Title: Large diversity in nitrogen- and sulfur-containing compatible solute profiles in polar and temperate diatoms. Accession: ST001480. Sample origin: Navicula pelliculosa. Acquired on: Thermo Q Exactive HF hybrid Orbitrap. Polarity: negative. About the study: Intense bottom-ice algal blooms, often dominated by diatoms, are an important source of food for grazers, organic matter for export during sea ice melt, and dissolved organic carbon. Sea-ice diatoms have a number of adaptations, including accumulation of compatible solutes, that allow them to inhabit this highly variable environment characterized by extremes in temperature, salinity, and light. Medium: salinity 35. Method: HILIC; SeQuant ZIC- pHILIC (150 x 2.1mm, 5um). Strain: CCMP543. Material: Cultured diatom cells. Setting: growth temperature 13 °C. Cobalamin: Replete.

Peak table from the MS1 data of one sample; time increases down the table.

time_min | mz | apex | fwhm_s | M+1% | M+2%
6.47 | 82.029 | 5.3e5 | 6 | - | -
6.47 | 68.013 | 5.2e5 | 13 | - | -
6.47 | 150.067 | 4.6e5 | 6 | - | -
6.47 | 148.051 | 4.5e5 | 8 | - | -
6.47 | 136.051 | 4.2e5 | 8 | - | -
6.47 | 130.040 | 4.1e5 | 9 | - | -
6.47 | 123.055 | 4.0e5 | 9 | - | -
6.47 | 105.045 | 3.9e5 | 11 | - | -
6.47 | 111.055 | 3.8e5 | 13 | - | -
6.47 | 81.045 | 3.7e5 | 15 | - | -
6.47 | 186.078 | 3.6e5 | 11 | - | -
6.47 | 163.062 | 3.6e5 | 5 | - | -
6.47 | 118.040 | 3.4e5 | 10 | - | -
6.47 | 110.035 | 3.3e5 | 10 | - | -
6.47 | 159.067 | 3.1e5 | 9 | - | -
6.47 | 147.067 | 3.1e5 | 7 | - | -
6.47 | 95.024 | 3.0e5 | 18 | - | -
6.47 | 124.051 | 3.0e5 | 9 | - | -
6.47 | 122.035 | 3.0e5 | 9 | - | -
6.47 | 157.051 | 3.0e5 | 7 | - | -
6.47 | 131.035 | 2.8e5 | 12 | - | -
6.47 | 96.056 | 2.6e5 | 8 | - | -
6.47 | 162.067 | 2.6e5 | 9 | - | -
6.47 | 107.024 | 2.5e5 | 13 | - | -
6.47 | 177.078 | 2.3e5 | 10 | - | -
6.47 | 99.019 | 2.0e5 | 18 | - | -
6.47 | 121.040 | 1.4e5 | 8 | - | -
6.48 | 339.904 | 3.6e5 | 193 | - | -
6.48 | 61.006 | 2.1e5 | 7 | - | -
6.48 | 206.163 | 9.0e4 | 8 | - | -
6.50 | 115.075 | 1.9e5 | 99 | - | -
6.50 | 117.055 | 1.5e5 | 8 | - | -
6.51 | 167.057 | 9.8e4 | 9 | - | -
6.51 | 162.959 | 7.6e4 | 7 | - | -
6.53 | 99.925 | 8.2e4 | 9 | - | -
6.54 | 155.009 | 3.1e5 | 34 | - | -
6.56 | 171.012 | 4.2e5 | 121 | - | -
6.56 | 61.998 | 2.0e5 | 6 | - | -
6.56 | 128.993 | 1.2e5 | 11 | - | -
6.56 | 72.992 | 1.2e5 | 6 | - | -
6.57 | 65.997 | 1.6e5 | 5 | - | -
6.57 | 146.965 | 1.3e5 | 17 | - | -
6.59 | 135.030 | 2.6e5 | 26 | - | -
6.59 | 102.055 | 1.6e5 | 22 | - | -
6.59 | 96.008 | 1.5e5 | 53 | - | -
6.59 | 122.967 | 1.2e5 | 7 | - | -
6.60 | 238.128 | 1.3e5 | 8 | - | -
6.64 | 135.944 | 3.2e5 | 55 | - | -
6.64 | 78.966 | 1.3e5 | 12 | - | -
6.65 | 206.163 | 1.0e5 | 10 | - | -
6.67 | 101.060 | 1.4e5 | 7 | - | -
6.68 | 60.967 | 2.5e5 | 20 | - | -
6.70 | 214.081 | 2.6e5 | 37 | - | -
6.70 | 64.000 | 1.8e5 | 45 | - | -
6.70 | 60.974 | 1.6e5 | 8 | - | -
6.70 | 227.202 | 1.4e5 | 33 | - | -
6.73 | 99.925 | 1.3e5 | 15 | - | -
6.74 | 65.013 | 3.2e5 | 9 | - | -
6.74 | 61.027 | 3.1e5 | 8 | - | -
6.74 | 110.035 | 1.6e5 | 11 | - | -
6.77 | 81.045 | 2.5e5 | 21 | - | -
6.79 | 214.077 | 1.2e5 | 10 | - | -
6.82 | 61.003 | 3.0e5 | 20 | - | -
6.82 | 154.087 | 1.5e5 | 13 | - | -
6.82 | 95.983 | 1.4e5 | 23 | - | -
6.84 | 84.008 | 2.1e5 | 57 | - | -
6.84 | 190.009 | 1.9e5 | 17 | - | -
6.85 | 150.016 | 4.3e5 | 17 | - | -
6.85 | 131.035 | 2.5e5 | 11 | - | -
6.85 | 148.952 | 1.3e5 | 10 | - | -
6.85 | 243.018 | 9.7e4 | 6 | - | -
6.87 | 105.045 | 3.5e5 | 4 | - | -
6.87 | 61.010 | 1.3e5 | 7 | - | -
6.88 | 213.013 | 1.7e5 | 11 | - | -
6.88 | 297.153 | 1.3e5 | 15 | - | -
6.90 | 96.959 | 4.4e5 | 114 | - | -
6.90 | 279.060 | 3.5e5 | 8 | - | -
6.90 | 61.004 | 1.9e5 | 9 | - | -
6.90 | 121.028 | 1.7e5 | 16 | - | -
6.90 | 160.061 | 1.5e5 | 15 | - | -
6.90 | 80.011 | 1.1e5 | 4 | - | -
6.90 | 182.049 | 8.7e4 | 7 | - | -
6.91 | 302.001 | 3.3e5 | 11 | - | -
6.93 | 90.970 | 1.8e5 | 31 | - | -
6.93 | 164.035 | 1.5e5 | 36 | - | -
6.93 | 89.023 | 1.5e5 | 11 | - | -
6.95 | 141.001 | 1.5e5 | 33 | - | -
6.96 | 65.997 | 2.8e5 | 34 | - | -
6.96 | 227.960 | 2.2e5 | 14 | - | -
6.98 | 210.059 | 2.0e5 | 27 | - | -
6.98 | 96.008 | 1.4e5 | 22 | - | -
6.98 | 61.009 | 1.3e5 | 22 | - | -
6.98 | 95.024 | 1.3e5 | 11 | - | -
6.98 | 169.098 | 9.7e4 | 7 | - | -
6.99 | 65.013 | 7.2e5 | 5 | - | -
6.99 | 231.941 | 2.7e5 | 7 | - | -
6.99 | 229.943 | 2.2e5 | 9 | - | -
6.99 | 99.019 | 2.1e5 | 5 | - | -
7.01 | 252.884 | 4.7e5 | 9 | - | -
7.02 | 254.882 | 4.7e5 | 10 | - | -
7.04 | 102.055 | 1.7e5 | 106 | - | -
7.04 | 73.028 | 1.6e5 | 35 | - | -
7.04 | 101.060 | 1.5e5 | 25 | - | -
7.05 | 286.731 | 1.2e5 | 8 | - | -
7.05 | 218.896 | 1.1e5 | 4 | - | -
7.07 | 118.040 | 3.4e5 | 16 | - | -
7.07 | 171.067 | 3.4e5 | 9 | - | -
7.09 | 60.979 | 2.7e5 | 57 | - | -
7.09 | 307.678 | 1.8e5 | 21 | - | -
7.10 | 60.869 | 6.8e5 | 7 | - | -
7.10 | 178.848 | 1.7e5 | 8 | - | -
7.10 | 390.822 | 1.4e5 | 8 | - | -
7.13 | 145.051 | 6.5e5 | 6 | - | -
7.13 | 92.024 | 6.3e5 | 4 | - | -
7.13 | 82.040 | 5.8e5 | 7 | - | -
7.13 | 123.055 | 4.6e5 | 8 | - | -
7.13 | 148.051 | 3.8e5 | 17 | - | -
7.13 | 133.051 | 3.4e5 | 14 | - | -
7.13 | 111.055 | 2.7e5 | 15 | - | -
7.13 | 107.024 | 2.7e5 | 15 | - | -
7.15 | 81.045 | 2.8e5 | 17 | - | -
7.15 | 475.860 | 2.1e5 | 33 | - | -
7.15 | 141.001 | 1.8e5 | 32 | - | -
7.16 | 299.685 | 4.0e5 | 65 | - | -
7.18 | 182.840 | 1.2e5 | 20 | - | -
7.18 | 97.040 | 1.2e5 | 9 | - | -
7.19 | 61.017 | 4.9e5 | 19 | - | -
7.19 | 455.870 | 2.0e5 | 38 | - | -
7.21 | 209.959 | 2.7e5 | 35 | - | -
7.21 | 207.961 | 2.3e5 | 23 | - | -
7.21 | 368.648 | 1.1e5 | 8 | - | -
7.23 | 348.878 | 1.6e5 | 7 | - | -
7.23 | 89.023 | 1.2e5 | 8 | - | -
7.24 | 227.518 | 2.2e5 | 27 | - | -
7.26 | 60.967 | 2.9e5 | 9 | - | -
7.26 | 154.087 | 1.3e5 | 13 | - | -
7.26 | 72.008 | 1.3e5 | 18 | - | -
7.29 | 176.849 | 2.0e5 | 19 | - | -
7.30 | 92.024 | 5.7e5 | 13 | - | -
7.30 | 157.051 | 5.6e5 | 7 | - | -
7.30 | 131.035 | 5.3e5 | 8 | - | -
7.30 | 105.045 | 4.9e5 | 10 | - | -
7.30 | 171.067 | 4.7e5 | 6 | - | -
7.30 | 118.040 | 4.2e5 | 5 | - | -
7.30 | 136.051 | 4.0e5 | 8 | - | -
7.30 | 134.035 | 4.0e5 | 13 | - | -
7.30 | 121.051 | 3.6e5 | 30 | - | -
7.30 | 224.763 | 2.9e5 | 58 | - | -
7.30 | 150.066 | 2.9e5 | 30 | - | -
7.30 | 186.078 | 2.9e5 | 18 | - | -
7.30 | 147.067 | 2.7e5 | 11 | - | -
7.30 | 124.051 | 2.6e5 | 6 | - | -
7.30 | 459.866 | 1.9e5 | 38 | - | -
7.32 | 207.899 | 3.1e5 | 32 | - | -
7.32 | 184.007 | 1.3e5 | 21 | - | -
7.33 | 60.957 | 3.0e5 | 20 | - | -
7.33 | 61.005 | 2.6e5 | 21 | - | -
7.33 | 366.648 | 1.5e5 | 9 | - | -
7.35 | 162.840 | 5.1e5 | 38 | - | -
7.35 | 221.896 | 3.4e5 | 31 | - | -
7.35 | 223.894 | 1.8e5 | 32 | - | -
7.37 | 205.901 | 5.0e5 | 30 | - | -
7.37 | 390.821 | 1.7e5 | 20 | - | -
7.38 | 219.898 | 2.1e5 | 40 | - | -
7.38 | 121.028 | 1.5e5 | 24 | - | -
7.40 | 60.869 | 5.5e5 | 16 | - | -
7.40 | 181.842 | 4.1e5 | 50 | - | -
7.40 | 392.820 | 2.7e5 | 33 | - | -
7.40 | 457.868 | 2.6e5 | 40 | - | -
7.40 | 171.847 | 1.7e5 | 13 | - | -
7.41 | 130.040 | 4.9e5 | 14 | - | -
7.41 | 144.056 | 2.1e5 | 9 | - | -
7.41 | 133.051 | 1.5e5 | 4 | - | -
7.43 | 330.885 | 2.1e5 | 36 | - | -
7.44 | 226.054 | 1.9e5 | 66 | - | -
7.44 | 61.009 | 1.4e5 | 7 | - | -
7.44 | 300.684 | 8.7e4 | 6 | - | -
7.46 | 61.027 | 3.1e5 | 33 | - | -
7.46 | 203.903 | 2.6e5 | 38 | - | -
7.46 | 296.689 | 1.2e5 | 12 | - | -
7.48 | 114.935 | 5.1e5 | 12 | - | -
7.48 | 473.862 | 2.8e5 | 39 | - | -
7.48 | 332.883 | 2.2e5 | 34 | - | -
7.49 | 130.086 | 7.1e5 | 19 | - | -
7.49 | 346.880 | 1.8e5 | 35 | - | -
7.49 | 233.932 | 1.7e5 | 33 | - | -
7.51 | 92.049 | 1.9e5 | 88 | - | -
7.51 | 368.647 | 1.3e5 | 13 | - | -
7.52 | 471.864 | 2.3e5 | 36 | - | -
7.52 | 110.035 | 2.0e5 | 11 | - | -
7.52 | 370.647 | 1.0e5 | 10 | - | -
7.54 | 115.075 | 1.5e5 | 14 | - | -
7.54 | 178.847 | 1.5e5 | 7 | - | -
7.55 | 114.935 | 4.4e5 | 9 | - | -
7.57 | 158.844 | 6.2e5 | 37 | - | -
7.57 | 87.044 | 1.5e5 | 24 | - | -
7.57 | 143.107 | 1.4e5 | 16 | - | -
7.57 | 300.684 | 1.0e5 | 5 | - | -
7.58 | 61.003 | 4.4e5 | 21 | - | -
7.58 | 220.767 | 1.7e5 | 67 | - | -
7.60 | 179.844 | 4.4e5 | 50 | - | -
7.60 | 60.979 | 2.6e5 | 24 | - | -
7.60 | 61.004 | 2.4e5 | 49 | - | -
7.60 | 199.170 | 1.3e5 | 12 | - | -
7.62 | 132.056 | 5.2e5 | 7 | - | -
7.62 | 302.683 | 2.4e5 | 11 | - | -
7.62 | 133.051 | 2.0e5 | 14 | - | -
7.62 | 114.019 | 1.8e5 | 22 | - | -
7.62 | 64.000 | 1.6e5 | 15 | - | -
7.63 | 222.765 | 3.4e5 | 48 | - | -
7.63 | 60.974 | 1.6e5 | 8 | - | -
7.65 | 60.957 | 3.4e5 | 33 | - | -
7.65 | 298.687 | 1.1e5 | 9 | - | -
7.66 | 227.513 | 2.7e5 | 50 | - | -
7.68 | 60.869 | 6.8e5 | 9 | - | -
7.68 | 114.935 | 4.7e5 | 7 | - | -
7.68 | 61.009 | 1.6e5 | 7 | - | -
7.68 | 194.905 | 1.5e5 | 12 | - | -
7.71 | 169.849 | 3.5e5 | 56 | - | -
7.71 | 307.678 | 2.0e5 | 29 | - | -
7.73 | 96.008 | 2.1e5 | 29 | - | -
7.73 | 143.107 | 1.5e5 | 6 | - | -
7.74 | 304.681 | 2.8e5 | 39 | - | -
7.74 | 366.648 | 1.0e5 | 11 | - | -
7.76 | 61.027 | 3.7e5 | 14 | - | -
7.76 | 167.851 | 2.7e5 | 34 | - | -
7.76 | 148.952 | 1.4e5 | 39 | - | -
7.78 | 339.904 | 2.0e5 | 39 | - | -
7.79 | 171.847 | 1.4e5 | 11 | - | -
7.81 | 114.935 | 4.4e5 | 9 | - | -
7.82 | 61.017 | 3.0e5 | 6 | - | -
7.82 | 286.731 | 1.3e5 | 14 | - | -
7.82 | 220.894 | 1.3e5 | 19 | - | -
7.85 | 89.023 | 1.3e5 | 12 | - | -
7.88 | 61.036 | 3.4e5 | 23 | - | -
7.88 | 80.011 | 1.5e5 | 10 | - | -
7.90 | 258.908 | 2.4e5 | 31 | - | -
7.92 | 157.051 | 5.0e5 | 6 | - | -
7.92 | 121.051 | 4.8e5 | 9 | - | -
7.92 | 118.040 | 4.6e5 | 7 | - | -
7.92 | 130.040 | 4.1e5 | 7 | - | -
7.92 | 136.051 | 4.0e5 | 7 | - | -
7.92 | 186.078 | 3.8e5 | 7 | - | -
7.92 | 171.067 | 3.7e5 | 11 | - | -
7.92 | 133.051 | 3.0e5 | 17 | - | -
7.92 | 144.056 | 2.2e5 | 7 | - | -
7.92 | 210.059 | 1.8e5 | 20 | - | -
7.92 | 131.083 | 1.5e5 | 14 | - | -
7.93 | 84.008 | 1.7e5 | 18 | - | -
7.95 | 114.935 | 3.5e5 | 4 | - | -
7.96 | 356.876 | 1.5e5 | 18 | - | -
7.96 | 279.060 | 1.0e5 | 14 | - | -
7.98 | 358.874 | 1.5e5 | 6 | - | -
7.98 | 72.008 | 1.3e5 | 7 | - | -
7.98 | 129.032 | 1.2e5 | 4 | - | -
7.99 | 120.056 | 6.0e5 | 14 | - | -
7.99 | 131.035 | 5.8e5 | 20 | - | -
7.99 | 337.906 | 4.9e5 | 27 | - | -
7.99 | 130.040 | 4.1e5 | 4 | - | -
7.99 | 146.071 | 1.7e5 | 14 | - | -
8.01 | 306.678 | 2.8e5 | 38 | - | -
8.01 | 256.910 | 2.4e5 | 25 | - | -
8.01 | 332.860 | 2.2e5 | 35 | - | -
8.01 | 229.943 | 2.1e5 | 15 | - | -
8.01 | 60.966 | 1.4e5 | 5 | - | -
8.02 | 114.935 | 4.3e5 | 5 | - | -
8.02 | 61.005 | 2.7e5 | 23 | - | -
8.02 | 60.979 | 2.5e5 | 20 | - | -
8.02 | 60.980 | 2.4e5 | 6 | - | -
8.02 | 101.060 | 1.8e5 | 39 | - | -
8.02 | 73.028 | 1.6e5 | 13 | - | -
8.04 | 150.016 | 3.3e5 | 22 | - | -
8.04 | 330.862 | 1.8e5 | 24 | - | -
8.04 | 227.960 | 1.8e5 | 14 | - | -
8.05 | 82.029 | 4.0e5 | 12 | - | -
8.05 | 68.013 | 3.9e5 | 7 | - | -
8.05 | 65.997 | 3.1e5 | 22 | - | -
8.05 | 90.970 | 3.1e5 | 57 | - | -
8.05 | 111.055 | 2.8e5 | 10 | - | -
8.05 | 138.066 | 2.4e5 | 17 | - | -
8.05 | 231.941 | 1.9e5 | 19 | - | -
8.05 | 117.018 | 1.1e5 | 9 | - | -
8.07 | 64.000 | 1.6e5 | 16 | - | -
8.07 | 115.075 | 1.4e5 | 47 | - | -
8.09 | 100.985 | 1.9e5 | 53 | - | -
8.09 | 60.973 | 1.3e5 | 14 | - | -
8.09 | 117.928 | 1.3e5 | 9 | - | -
8.10 | 60.869 | 6.7e5 | 9 | - | -
8.10 | 114.935 | 3.4e5 | 11 | - | -
8.12 | 257.734 | 3.9e5 | 8 | - | -
8.12 | 60.957 | 3.3e5 | 34 | - | -
8.12 | 259.732 | 3.2e5 | 8 | - | -
8.12 | 61.017 | 2.4e5 | 10 | - | -
8.12 | 175.062 | 2.1e5 | 13 | - | -
8.12 | 60.967 | 1.7e5 | 10 | - | -
8.12 | 173.083 | 1.6e5 | 8 | - | -
8.12 | 255.736 | 1.5e5 | 11 | - | -
8.12 | 189.078 | 1.5e5 | 6 | - | -
8.12 | 108.056 | 1.2e5 | 10 | - | -
8.12 | 348.870 | 1.1e5 | 10 | - | -
8.12 | 109.941 | 1.1e5 | 9 | - | -
8.13 | 185.993 | 1.5e5 | 9 | - | -
8.16 | 65.013 | 6.5e5 | 5 | - | -
8.16 | 82.040 | 5.5e5 | 15 | - | -
8.16 | 92.024 | 5.0e5 | 9 | - | -
8.16 | 99.019 | 1.6e5 | 17 | - | -
8.16 | 72.008 | 1.5e5 | 7 | - | -
8.16 | 172.957 | 1.1e5 | 7 | - | -
8.16 | 258.733 | 8.2e4 | 8 | - | -
8.18 | 61.027 | 2.8e5 | 21 | - | -
8.18 | 178.815 | 2.6e5 | 9 | - | -
8.18 | 346.872 | 1.3e5 | 11 | - | -
8.19 | 176.817 | 1.9e5 | 13 | - | -
8.21 | 213.784 | 2.7e5 | 9 | - | -
8.21 | 215.781 | 2.7e5 | 9 | - | -
8.21 | 123.901 | 2.7e5 | 21 | - | -
8.21 | 211.786 | 1.9e5 | 11 | - | -
8.21 | 92.049 | 1.7e5 | 36 | - | -
8.23 | 220.894 | 1.6e5 | 11 | - | -
8.23 | 84.008 | 1.5e5 | 44 | - | -
8.24 | 356.876 | 1.4e5 | 11 | - | -
8.27 | 60.869 | 6.0e5 | 7 | - | -
8.27 | 218.896 | 2.2e5 | 19 | - | -
8.27 | 216.898 | 1.3e5 | 14 | - | -
8.27 | 214.783 | 1.2e5 | 7 | - | -
8.29 | 132.899 | 2.2e5 | 51 | - | -
8.30 | 87.044 | 1.4e5 | 39 | - | -
8.30 | 78.966 | 1.2e5 | 7 | - | -
8.32 | 105.045 | 7.2e5 | 6 | - | -
8.32 | 118.040 | 7.0e5 | 6 | - | -
8.32 | 157.051 | 7.0e5 | 6 | - | -
8.32 | 82.040 | 6.4e5 | 4 | - | -
8.32 | 171.067 | 6.2e5 | 4 | - | -
8.32 | 148.051 | 6.0e5 | 4 | - | -
8.32 | 159.067 | 5.9e5 | 4 | - | -
8.32 | 136.051 | 5.9e5 | 4 | - | -
8.32 | 133.051 | 5.9e5 | 5 | - | -
8.32 | 163.062 | 5.6e5 | 4 | - | -
8.32 | 134.035 | 5.4e5 | 4 | - | -
8.32 | 186.078 | 5.2e5 | 4 | - | -
8.32 | 68.013 | 4.7e5 | 4 | - | -
8.32 | 122.035 | 4.3e5 | 6 | - | -
8.32 | 150.067 | 4.1e5 | 7 | - | -
8.32 | 147.067 | 4.0e5 | 7 | - | -
8.32 | 124.051 | 4.0e5 | 6 | - | -
8.32 | 107.024 | 3.8e5 | 5 | - | -
8.32 | 162.067 | 3.7e5 | 5 | - | -
8.32 | 110.035 | 3.6e5 | 6 | - | -
8.32 | 81.045 | 3.5e5 | 26 | - | -
8.32 | 146.072 | 3.3e5 | 5 | - | -
8.32 | 175.062 | 3.2e5 | 5 | - | -
8.32 | 189.078 | 3.0e5 | 4 | - | -
8.32 | 95.024 | 2.9e5 | 7 | - | -
8.32 | 161.046 | 2.4e5 | 7 | - | -
8.32 | 111.055 | 2.3e5 | 5 | - | -
8.32 | 173.082 | 1.9e5 | 7 | - | -
8.32 | 108.019 | 1.8e5 | 7 | - | -
8.32 | 96.056 | 1.8e5 | 9 | - | -
8.32 | 61.010 | 1.8e5 | 11 | - | -
8.32 | 242.104 | 1.1e5 | 7 | - | -
8.33 | 135.894 | 4.3e5 | 11 | - | -
8.35 | 171.831 | 3.5e5 | 34 | - | -
8.35 | 140.872 | 3.3e5 | 10 | - | -
8.35 | 215.129 | 1.8e5 | 11 | - | -
8.35 | 212.960 | 1.3e5 | 21 | - | -
8.37 | 160.842 | 6.5e5 | 5 | - | -
8.37 | 167.836 | 6.1e5 | 27 | - | -
8.37 | 61.027 | 2.5e5 | 8 | - | -
8.37 | 164.011 | 1.7e5 | 17 | - | -
8.38 | 194.905 | 3.1e5 | 22 | - | -
8.38 | 165.019 | 3.1e5 | 36 | - | -
8.38 | 61.004 | 2.9e5 | 9 | - | -
8.38 | 114.935 | 2.8e5 | 12 | - | -
8.38 | 168.836 | 1.6e5 | 27 | - | -
8.38 | 114.895 | 1.5e5 | 10 | - | -
8.38 | 172.830 | 1.2e5 | 39 | - | -
8.38 | 187.097 | 1.0e5 | 13 | - | -
8.38 | 125.899 | 1.0e5 | 8 | - | -
8.40 | 138.874 | 6.6e5 | 21 | - | -
8.40 | 136.877 | 6.1e5 | 19 | - | -
8.40 | 135.894 | 5.6e5 | 30 | - | -
8.40 | 237.124 | 4.2e5 | 26 | - | -
8.40 | 137.891 | 1.8e5 | 21 | - | -
8.40 | 116.892 | 9.9e4 | 9 | - | -
8.40 | 87.008 | 8.0e4 | 4 | - | -
8.41 | 151.025 | 5.1e5 | 21 | - | -
8.41 | 329.923 | 1.6e5 | 17 | - | -
8.44 | 60.869 | 3.5e5 | 6 | - | -
8.46 | 312.909 | 3.0e5 | 29 | - | -
8.46 | 188.092 | 2.8e5 | 29 | - | -
8.46 | 88.003 | 9.9e4 | 7 | - | -
8.47 | 330.919 | 4.7e5 | 21 | 36 | 44
8.47 | 164.035 | 3.1e5 | 17 | - | -
8.47 | 152.883 | 1.4e5 | 29 | - | -
8.47 | 60.973 | 9.9e4 | 12 | - | -
8.47 | 101.023 | 8.4e4 | 13 | - | -
8.49 | 137.940 | 3.5e5 | 113 | - | -
8.49 | 170.833 | 2.2e5 | 22 | - | -
8.49 | 156.001 | 1.3e5 | 28 | - | -
8.49 | 311.169 | 1.3e5 | 25 | - | -
